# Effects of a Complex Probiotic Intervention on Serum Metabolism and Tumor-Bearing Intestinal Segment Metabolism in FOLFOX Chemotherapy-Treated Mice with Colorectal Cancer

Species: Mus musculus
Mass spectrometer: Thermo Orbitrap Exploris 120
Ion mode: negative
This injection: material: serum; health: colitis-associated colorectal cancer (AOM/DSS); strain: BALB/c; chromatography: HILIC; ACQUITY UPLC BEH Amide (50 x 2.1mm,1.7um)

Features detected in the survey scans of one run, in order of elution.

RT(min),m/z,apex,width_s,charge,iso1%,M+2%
0.69,942.580,5.5e5,5,-,-,-
0.69,229.144,5.4e5,7,-,-,-
0.69,431.263,3.6e5,3,-,-,-
0.69,448.217,3.3e5,5,-,-,-
0.69,265.040,3.2e5,3,-,-,-
0.69,474.305,3.2e5,3,-,-,-
0.69,893.609,3.0e5,6,-,-,-
0.69,520.245,2.2e5,6,-,-,-
0.69,223.027,2.1e5,5,-,-,-
0.70,185.017,1.6e6,5,-,-,-
0.70,116.928,1.1e6,33,-,-,-
0.70,926.609,7.9e5,5,1,46,-
0.70,155.001,7.5e5,29,-,-,-
0.70,247.133,6.7e5,3,-,-,-
0.70,290.062,6.1e5,5,-,-,-
0.70,425.180,5.1e5,3,-,-,-
0.70,496.245,4.0e5,24,-,-,-
0.70,553.300,3.4e5,3,-,-,-
0.70,331.077,3.1e5,3,-,-,-
0.70,229.043,2.8e5,7,-,-,-
0.70,337.235,2.8e5,8,-,-,-
0.70,212.001,2.7e5,19,-,-,-
0.70,453.175,2.1e5,9,-,-,-
0.70,137.024,2.1e5,7,-,-,-
0.72,255.159,1.8e6,7,1,18,-
0.72,187.133,1.0e6,7,-,-,-
0.72,871.688,7.2e5,14,-,-,-
0.72,151.061,6.7e5,3,-,-,-
0.72,172.957,6.6e5,7,-,-,-
0.72,403.159,5.6e5,5,-,-,-
0.72,375.253,4.4e5,3,-,-,-
0.72,367.284,3.0e5,3,-,-,-
0.72,91.040,3.0e5,3,-,-,-
0.72,958.594,2.6e5,5,-,-,-
0.72,191.001,2.6e5,7,-,-,-
0.72,361.235,2.3e5,9,-,-,-
0.72,363.251,2.1e5,7,-,-,-
0.73,191.072,7.0e5,3,-,-,-
0.73,277.073,5.3e5,4,-,-,-
0.73,753.454,4.1e5,15,1,45,-
0.73,250.968,3.6e5,4,-,-,-
0.73,232.924,3.2e5,3,-,-,-
0.73,147.946,2.8e5,29,-,-,-
0.73,237.006,2.0e5,3,-,-,-
0.73,124.971,1.8e5,13,-,-,-
0.73,183.006,1.6e5,9,-,-,-
0.73,881.516,1.4e5,17,-,-,-
0.74,180.033,1.0e6,11,-,-,-
0.74,313.092,7.9e5,4,-,-,-
0.74,751.440,7.6e5,14,1,47,-
0.74,91.055,6.1e5,7,-,-,-
0.74,765.456,3.8e5,11,-,-,-
0.74,87.004,3.7e5,8,-,-,-
0.74,321.137,3.7e5,4,-,-,-
0.74,267.071,3.6e5,13,-,-,-
0.74,511.303,2.8e5,11,-,-,-
0.74,309.118,2.7e5,5,-,-,-
0.74,860.606,2.4e5,7,1,52,-
0.74,420.222,2.0e5,3,-,-,-
0.75,140.010,1.6e6,5,-,-,-
0.75,172.036,4.1e5,4,-,-,-
0.75,97.004,4.0e5,3,-,-,-
0.75,183.015,4.0e5,4,-,-,-
0.75,135.045,3.3e5,5,-,-,-
0.75,315.082,2.4e5,3,-,-,-
0.75,139.026,1.6e5,4,-,-,-
0.75,249.061,1.4e5,5,-,-,-
0.76,849.596,3.7e5,11,-,-,-
0.76,778.532,3.5e5,8,1,58,-
0.76,765.522,3.0e5,4,-,-,-
0.76,355.284,2.6e5,3,-,-,-
0.76,87.002,1.9e5,7,-,-,-
0.76,253.056,1.8e5,11,-,-,-
0.76,832.504,1.4e5,11,-,-,-
0.76,784.519,1.4e5,21,-,-,-
0.76,152.986,1.3e5,6,-,-,-
0.77,211.133,9.2e5,5,-,-,-
0.77,537.288,3.6e5,5,-,-,-
0.77,791.472,2.7e5,11,1,47,-
0.77,281.138,2.4e5,3,-,-,-
0.77,832.566,2.3e5,9,-,-,-
0.77,843.549,2.0e5,15,-,-,-
0.77,93.841,1.6e5,9,-,-,-
0.77,161.081,1.5e5,4,-,-,-
0.77,975.610,1.3e5,5,-,-,-
0.78,218.045,1.0e6,13,-,-,-
0.78,266.059,1.0e6,11,-,-,-
0.78,870.578,5.6e5,9,1,63,-
0.78,834.582,4.9e5,9,1,54,-
0.78,389.180,3.5e5,4,-,-,-
0.78,926.564,3.0e5,7,1,66,-
0.78,897.603,2.6e5,9,-,-,-
0.78,942.542,1.7e5,6,-,-,-
0.78,794.536,1.6e5,9,-,-,-
0.78,138.019,1.5e5,25,-,-,-
0.79,513.269,5.6e5,7,-,-,-
0.79,483.272,5.5e5,19,1,32,-
0.79,315.216,5.3e5,5,-,-,-
0.79,858.581,1.4e5,6,-,-,-
0.80,868.564,6.9e5,9,1,51,-
